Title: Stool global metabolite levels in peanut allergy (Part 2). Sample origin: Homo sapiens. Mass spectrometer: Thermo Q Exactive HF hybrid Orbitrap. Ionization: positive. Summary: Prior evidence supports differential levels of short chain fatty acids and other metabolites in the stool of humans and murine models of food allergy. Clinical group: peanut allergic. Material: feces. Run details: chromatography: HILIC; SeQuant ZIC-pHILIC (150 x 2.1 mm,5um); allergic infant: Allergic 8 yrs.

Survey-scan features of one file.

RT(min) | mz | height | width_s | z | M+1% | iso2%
7.72 | 77.935 | 1.1e5 | 10 | - | - | -
7.74 | 132.157 | 4.5e5 | 8 | - | - | -
7.74 | 325.177 | 4.0e5 | 11 | - | - | -
7.74 | 261.145 | 3.9e5 | 18 | - | - | -
7.74 | 150.077 | 2.7e5 | 8 | - | - | -
7.74 | 334.220 | 2.4e5 | 13 | - | - | -
7.74 | 256.117 | 2.4e5 | 19 | - | - | -
7.77 | 122.071 | 5.5e5 | 13 | - | - | -
7.77 | 84.045 | 2.7e5 | 15 | - | - | -
7.77 | 202.107 | 2.6e5 | 14 | - | - | -
7.77 | 140.699 | 2.3e5 | 13 | - | - | -
7.77 | 232.082 | 2.1e5 | 11 | - | - | -
7.77 | 141.434 | 2.1e5 | 13 | - | - | -
7.77 | 283.130 | 2.1e5 | 16 | - | - | -
7.77 | 96.221 | 1.8e5 | 23 | - | - | -
7.80 | 140.669 | 6.2e5 | 13 | - | - | -
7.80 | 137.081 | 6.0e5 | 15 | - | - | -
7.80 | 150.078 | 5.7e5 | 11 | - | - | -
7.80 | 351.210 | 5.6e5 | 27 | - | - | -
7.80 | 141.464 | 5.6e5 | 8 | - | - | -
7.80 | 176.092 | 5.3e5 | 16 | - | - | -
7.80 | 325.173 | 3.5e5 | 24 | 1 | 23 | -
7.80 | 244.117 | 3.3e5 | 19 | - | - | -
7.80 | 272.112 | 3.1e5 | 21 | - | - | -
7.80 | 164.071 | 3.1e5 | 15 | - | - | -
7.80 | 216.086 | 3.0e5 | 16 | - | - | -
7.80 | 232.130 | 2.4e5 | 10 | - | - | -
7.80 | 453.269 | 2.4e5 | 10 | - | - | -
7.80 | 322.199 | 2.3e5 | 11 | - | - | -
7.80 | 234.097 | 2.2e5 | 13 | - | - | -
7.80 | 224.090 | 1.8e5 | 18 | - | - | -
7.82 | 315.156 | 6.7e5 | 22 | - | - | -
7.82 | 315.153 | 6.6e5 | 31 | - | - | -
7.82 | 122.072 | 5.6e5 | 11 | - | - | -
7.82 | 231.116 | 5.0e5 | 17 | - | - | -
7.82 | 144.065 | 4.5e5 | 19 | - | - | -
7.82 | 101.060 | 4.0e5 | 11 | - | - | -
7.82 | 141.126 | 3.9e5 | 16 | - | - | -
7.82 | 174.077 | 3.9e5 | 16 | - | - | -
7.82 | 140.034 | 3.8e5 | 6 | - | - | -
7.82 | 190.050 | 3.6e5 | 10 | - | - | -
7.82 | 322.202 | 3.5e5 | 11 | - | - | -
7.82 | 186.113 | 3.5e5 | 8 | - | - | -
7.82 | 199.083 | 3.4e5 | 7 | - | - | -
7.82 | 141.005 | 3.4e5 | 10 | - | - | -
7.82 | 258.205 | 3.0e5 | 19 | - | - | -
7.82 | 227.101 | 2.8e5 | 8 | - | - | -
7.82 | 276.143 | 2.6e5 | 21 | - | - | -
7.82 | 241.119 | 2.6e5 | 11 | - | - | -
7.82 | 213.088 | 2.5e5 | 16 | - | - | -
7.82 | 220.153 | 2.4e5 | 11 | - | - | -
7.82 | 322.139 | 2.3e5 | 7 | - | - | -
7.82 | 297.143 | 2.1e5 | 8 | - | - | -
7.82 | 194.085 | 2.1e5 | 11 | - | - | -
7.82 | 161.092 | 2.0e5 | 14 | - | - | -
7.82 | 329.171 | 2.0e5 | 16 | - | - | -
7.82 | 189.123 | 1.5e5 | 29 | - | - | -
7.85 | 187.108 | 4.7e5 | 11 | - | - | -
7.85 | 351.214 | 4.5e5 | 24 | - | - | -
7.85 | 206.103 | 3.6e5 | 21 | - | - | -
7.85 | 258.207 | 3.6e5 | 14 | - | - | -
7.85 | 188.128 | 3.4e5 | 11 | - | - | -
7.85 | 244.119 | 2.7e5 | 8 | - | - | -
7.85 | 199.108 | 2.6e5 | 8 | - | - | -
7.85 | 152.071 | 2.6e5 | 43 | - | - | -
7.85 | 205.118 | 2.6e5 | 8 | - | - | -
7.85 | 311.197 | 2.5e5 | 14 | - | - | -
7.85 | 167.082 | 2.5e5 | 8 | - | - | -
7.85 | 209.128 | 2.2e5 | 24 | - | - | -
7.85 | 300.155 | 1.8e5 | 9 | - | - | -
7.85 | 305.150 | 1.4e5 | 29 | - | - | -
7.88 | 171.113 | 3.8e5 | 16 | - | - | -
7.88 | 132.083 | 3.6e5 | 29 | - | - | -
7.88 | 230.101 | 2.7e5 | 14 | - | - | -
7.88 | 141.083 | 2.6e5 | 14 | - | - | -
7.88 | 184.097 | 1.9e5 | 8 | - | - | -
7.91 | 190.106 | 6.1e5 | 13 | - | - | -
7.91 | 271.127 | 5.3e5 | 21 | - | - | -
7.91 | 271.130 | 5.3e5 | 21 | - | - | -
7.91 | 272.113 | 3.7e5 | 13 | - | - | -
7.91 | 273.143 | 3.4e5 | 46 | - | - | -
7.91 | 144.982 | 3.3e5 | 11 | - | - | -
7.91 | 227.103 | 3.0e5 | 15 | - | - | -
7.91 | 333.180 | 2.3e5 | 13 | - | - | -
7.91 | 341.205 | 2.2e5 | 19 | - | - | -
7.91 | 101.060 | 2.1e5 | 6 | - | - | -
7.91 | 81.053 | 2.1e5 | 6 | - | - | -
7.91 | 208.117 | 2.1e5 | 9 | - | - | -
7.91 | 243.169 | 1.9e5 | 11 | - | - | -
7.91 | 180.066 | 1.9e5 | 17 | - | - | -
7.91 | 77.935 | 1.7e5 | 5 | - | - | -
7.93 | 270.145 | 6.3e5 | 19 | 1 | 11 | -
7.93 | 187.108 | 5.3e5 | 9 | - | - | -
7.93 | 344.156 | 4.9e5 | 23 | - | - | -
7.93 | 232.117 | 4.9e5 | 71 | - | - | -
7.93 | 458.221 | 4.7e5 | 25 | - | - | -
7.93 | 200.092 | 3.5e5 | 20 | - | - | -
7.93 | 290.169 | 3.3e5 | 16 | - | - | -
7.93 | 287.161 | 3.0e5 | 19 | - | - | -
7.93 | 287.158 | 2.9e5 | 19 | - | - | -
